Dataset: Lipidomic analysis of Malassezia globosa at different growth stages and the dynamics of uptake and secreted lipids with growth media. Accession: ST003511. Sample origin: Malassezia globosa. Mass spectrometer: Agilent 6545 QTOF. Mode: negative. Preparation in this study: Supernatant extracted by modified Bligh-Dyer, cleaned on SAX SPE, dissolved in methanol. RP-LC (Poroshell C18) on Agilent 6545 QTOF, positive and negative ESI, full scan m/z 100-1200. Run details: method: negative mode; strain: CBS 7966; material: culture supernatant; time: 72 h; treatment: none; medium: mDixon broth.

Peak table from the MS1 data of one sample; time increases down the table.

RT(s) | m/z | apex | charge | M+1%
62 | 743.498 | 1.1e3 | - | -
62 | 975.613 | 9.4e2 | 1 | 81
63 | 445.080 | 1.4e3 | - | -
63 | 537.240 | 1.3e3 | - | -
63 | 891.570 | 1.3e3 | 1 | 40
63 | 890.649 | 1.3e3 | - | -
63 | 890.705 | 1.0e3 | - | -
63 | 965.611 | 1.6e3 | 1 | 63
63 | 445.185 | 1.3e3 | - | -
63 | 445.114 | 1.3e3 | - | -
63 | 543.230 | 1.1e3 | 1 | 57
63 | 474.304 | 2.4e3 | - | -
63 | 762.489 | 1.5e3 | - | -
63 | 724.485 | 1.2e3 | - | -
63 | 187.148 | 1.2e3 | - | -
63 | 473.308 | 1.1e3 | - | -
63 | 550.204 | 1.1e3 | - | -
63 | 891.637 | 9.3e2 | - | -
64 | 742.495 | 2.3e3 | - | -
64 | 1354.927 | 1.7e3 | - | -
64 | 1370.922 | 1.6e3 | - | -
64 | 516.296 | 1.5e3 | - | -
64 | 604.291 | 1.5e3 | - | -
64 | 899.507 | 1.1e3 | - | -
64 | 496.306 | 1.1e3 | - | -
64 | 231.160 | 2.5e3 | - | -
64 | 758.489 | 1.1e3 | - | -
64 | 589.324 | 1.7e3 | - | -
64 | 533.310 | 1.6e3 | - | -
64 | 606.327 | 1.5e3 | - | -
64 | 590.316 | 1.4e3 | - | -
65 | 1384.887 | 2.5e3 | 1 | 95
65 | 1355.926 | 1.2e3 | - | -
65 | 477.322 | 1.7e3 | - | -
65 | 945.603 | 1.1e3 | - | -
65 | 325.203 | 9.9e2 | - | -
66 | 519.354 | 1.5e3 | - | -
66 | 311.223 | 1.4e3 | - | -
66 | 1390.899 | 1.2e3 | 1 | 91
66 | 527.323 | 1.1e3 | - | -
66 | 520.327 | 9.8e2 | - | -
66 | 363.256 | 1.1e3 | - | -
67 | 466.321 | 2.4e3 | - | -
67 | 573.173 | 1.2e3 | - | -
67 | 533.286 | 1.0e3 | - | -
67 | 428.282 | 1.3e3 | 1 | 43
67 | 520.365 | 1.2e3 | 1 | 55
67 | 357.230 | 1.0e3 | - | -
67 | 157.872 | 1.0e3 | - | -
68 | 447.296 | 1.5e3 | - | -
68 | 255.233 | 1.0e3 | - | -
68 | 114.936 | 1.0e3 | - | -
68 | 393.266 | 1.9e3 | - | -
69 | 506.331 | 1.5e3 | - | -
69 | 525.320 | 2.1e3 | 1 | 31
69 | 125.900 | 1.9e3 | - | -
69 | 450.288 | 1.5e3 | - | -
69 | 155.874 | 1.0e3 | - | -
69 | 577.325 | 1.0e3 | - | -
70 | 576.318 | 1.3e3 | - | -
70 | 109.041 | 2.1e3 | - | -
70 | 359.282 | 2.0e3 | 1 | 28
70 | 169.834 | 1.1e3 | - | -
70 | 221.800 | 9.4e2 | - | -
70 | 528.318 | 1.0e3 | - | -
71 | 498.272 | 1.7e3 | 1 | 36
71 | 107.025 | 1.5e3 | - | -
71 | 525.287 | 1.3e3 | 1 | 36
71 | 257.176 | 1.1e3 | - | -
71 | 223.798 | 1.1e3 | - | -
71 | 172.831 | 1.0e3 | - | -
71 | 471.253 | 2.3e3 | 1 | 34
71 | 523.289 | 1.4e3 | - | -
71 | 170.833 | 1.9e3 | - | -
71 | 204.017 | 1.7e3 | - | -
72 | 283.192 | 1.3e3 | - | -
72 | 203.017 | 1.0e3 | - | -
72 | 467.302 | 1.2e3 | - | -
72 | 157.015 | 9.7e2 | - | -
72 | 121.041 | 9.4e2 | - | -
73 | 287.224 | 1.8e3 | - | -
73 | 223.134 | 1.1e3 | - | -
73 | 285.208 | 9.4e2 | - | -
73 | 590.299 | 2.4e3 | 1 | 51
73 | 802.494 | 2.0e3 | - | -
73 | 788.479 | 1.7e3 | - | -
73 | 213.150 | 1.3e3 | - | -
73 | 616.318 | 9.9e2 | - | -
73 | 925.615 | 2.5e3 | 1 | 75
73 | 906.571 | 2.3e3 | 1 | 60
73 | 512.280 | 2.1e3 | - | -
73 | 942.631 | 1.4e3 | 1 | 74
73 | 168.836 | 1.2e3 | - | -
73 | 104.997 | 1.2e3 | - | -
73 | 130.996 | 1.0e3 | - | -
74 | 133.010 | 2.5e3 | - | -
74 | 259.192 | 1.5e3 | - | -
74 | 534.345 | 1.5e3 | 1 | 52
74 | 475.269 | 1.4e3 | - | -
74 | 327.218 | 1.2e3 | - | -
74 | 881.591 | 1.1e3 | - | -
74 | 524.290 | 9.6e2 | - | -
74 | 479.284 | 2.4e3 | - | -
74 | 131.014 | 2.1e3 | - | -
74 | 495.297 | 2.1e3 | - | -
74 | 571.292 | 1.4e3 | - | -
74 | 749.495 | 1.1e3 | - | -
74 | 353.201 | 1.1e3 | - | -
74 | 294.182 | 1.0e3 | - | -
74 | 366.231 | 1.0e3 | - | -
74 | 545.290 | 1.9e3 | 1 | 38
74 | 487.265 | 1.8e3 | - | -
74 | 569.294 | 1.5e3 | - | -
74 | 325.202 | 1.2e3 | - | -
74 | 673.440 | 1.0e3 | - | -
75 | 404.361 | 1.5e3 | - | -
75 | 809.490 | 1.1e3 | - | -
75 | 548.208 | 1.1e3 | - | -
75 | 488.269 | 1.0e3 | - | -
75 | 823.556 | 2.1e3 | 1 | 70
75 | 701.466 | 2.0e3 | 1 | 50
75 | 748.493 | 1.9e3 | - | -
75 | 297.154 | 1.7e3 | - | -
75 | 493.281 | 1.6e3 | - | -
75 | 809.416 | 1.3e3 | 1 | 73
75 | 489.262 | 1.2e3 | - | -
75 | 705.443 | 1.1e3 | - | -
75 | 810.390 | 1.1e3 | - | -
75 | 527.285 | 1.1e3 | - | -
75 | 572.290 | 1.0e3 | - | -
75 | 817.410 | 9.5e2 | - | -
75 | 853.525 | 2.3e3 | 1 | 75
75 | 877.490 | 2.2e3 | 1 | 51
75 | 809.292 | 1.7e3 | - | -
75 | 809.272 | 1.6e3 | - | -
75 | 883.561 | 1.3e3 | - | -
75 | 549.289 | 1.2e3 | - | -
75 | 480.286 | 1.1e3 | - | -
75 | 810.352 | 1.0e3 | - | -
76 | 1230.848 | 1.4e3 | - | -
76 | 404.400 | 1.2e3 | - | -
76 | 809.542 | 1.2e3 | - | -
76 | 570.296 | 1.1e3 | - | -
76 | 866.577 | 1.0e3 | - | -
76 | 507.206 | 9.3e2 | - | -
76 | 1261.804 | 2.1e3 | 1 | 84
76 | 547.296 | 1.6e3 | - | -
76 | 538.293 | 1.6e3 | - | -
76 | 504.299 | 1.2e3 | - | -
76 | 498.295 | 9.7e2 | - | -
76 | 595.294 | 1.9e3 | 1 | 39
76 | 898.605 | 1.9e3 | 1 | 77
76 | 421.228 | 1.9e3 | - | -
76 | 411.293 | 1.7e3 | - | -
76 | 813.553 | 1.2e3 | - | -
76 | 942.628 | 1.1e3 | - | -
76 | 543.296 | 1.0e3 | - | -
77 | 522.296 | 2.2e3 | - | -
77 | 523.288 | 2.2e3 | - | -
77 | 132.013 | 2.0e3 | - | -
77 | 594.298 | 1.5e3 | - | -
77 | 496.298 | 1.4e3 | - | -
77 | 541.282 | 1.3e3 | - | -
77 | 157.016 | 1.1e3 | - | -
77 | 1318.877 | 2.4e3 | 1 | 82
77 | 521.292 | 2.0e3 | - | -
77 | 521.311 | 1.8e3 | - | -
77 | 928.598 | 1.7e3 | 1 | 58
77 | 574.270 | 1.7e3 | - | -
77 | 967.629 | 1.6e3 | 1 | 46
77 | 566.296 | 1.6e3 | - | -
77 | 337.206 | 1.4e3 | - | -
77 | 910.588 | 2.3e3 | 1 | 67
77 | 490.319 | 1.7e3 | - | -
77 | 312.173 | 1.5e3 | - | -
77 | 855.588 | 9.9e2 | - | -
77 | 1330.827 | 9.4e2 | 1 | 82
78 | 616.318 | 2.2e3 | 1 | 37
78 | 564.315 | 2.0e3 | 1 | 49
78 | 589.318 | 1.7e3 | - | -
78 | 562.301 | 1.6e3 | - | -
78 | 742.459 | 1.6e3 | 1 | 53
78 | 892.577 | 1.5e3 | 1 | 62
78 | 939.633 | 1.3e3 | 1 | 58
78 | 381.232 | 1.2e3 | - | -
78 | 770.490 | 1.2e3 | 1 | 49
78 | 337.239 | 1.1e3 | - | -
78 | 520.309 | 2.5e3 | - | -
78 | 139.007 | 2.2e3 | - | -
78 | 130.017 | 2.1e3 | - | -
78 | 817.515 | 1.9e3 | - | -
78 | 309.175 | 1.8e3 | - | -
78 | 907.603 | 1.5e3 | 1 | 87
78 | 576.226 | 1.1e3 | - | -
78 | 205.014 | 2.2e3 | - | -
78 | 561.393 | 1.3e3 | - | -
78 | 563.312 | 1.2e3 | - | -
79 | 204.017 | 1.9e3 | - | -
79 | 176.020 | 9.6e2 | - | -
79 | 561.280 | 1.4e3 | - | -
